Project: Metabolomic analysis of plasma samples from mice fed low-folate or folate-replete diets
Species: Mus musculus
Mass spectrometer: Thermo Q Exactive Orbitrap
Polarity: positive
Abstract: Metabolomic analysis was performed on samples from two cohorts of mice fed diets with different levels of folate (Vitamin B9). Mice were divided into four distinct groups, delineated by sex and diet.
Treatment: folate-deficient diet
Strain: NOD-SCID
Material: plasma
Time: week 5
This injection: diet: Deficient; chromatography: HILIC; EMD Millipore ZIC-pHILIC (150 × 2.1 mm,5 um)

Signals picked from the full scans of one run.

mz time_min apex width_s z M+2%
828.550 1.65 6.6e5 10 1 -
650.438 1.65 6.1e5 23 1 -
794.566 1.65 4.9e5 18 - -
861.616 1.65 4.3e5 16 - -
778.535 1.65 4.3e5 12 - -
297.082 1.65 4.0e5 16 - -
818.567 1.65 3.6e5 9 - -
90.401 1.65 3.0e5 10 - -
92.956 1.65 2.2e5 17 - -
209.153 1.67 7.1e5 12 - -
793.591 1.67 6.9e5 20 - -
223.064 1.67 5.7e5 13 - -
799.602 1.67 5.3e5 22 - -
767.575 1.67 4.8e5 16 - -
821.623 1.67 3.5e5 7 - -
191.143 1.67 3.3e5 8 - -
189.892 1.67 3.0e5 18 - -
85.842 1.67 2.9e5 13 - -
431.384 1.67 2.5e5 15 - -
90.064 1.69 6.6e5 22 - -
189.641 1.69 6.5e5 21 - -
264.240 1.69 6.1e5 16 - -
321.242 1.69 5.5e5 13 - -
87.622 1.69 5.3e5 21 - -
245.226 1.69 4.8e5 20 - -
716.521 1.69 4.5e5 17 - -
278.248 1.69 4.1e5 26 - -
743.576 1.69 3.7e5 15 - -
759.018 1.69 3.7e5 9 - -
608.525 1.69 3.5e5 14 - -
166.026 1.69 3.4e5 30 - -
87.734 1.69 2.3e5 8 - -
84.731 1.71 5.3e5 16 - -
370.331 1.71 4.1e5 13 - -
90.176 1.71 3.9e5 21 - -
578.417 1.71 3.7e5 16 - -
196.649 1.71 3.4e5 18 - -
420.319 1.71 3.2e5 28 - -
78.174 1.71 3.1e5 11 - -
90.290 1.73 7.5e5 13 - -
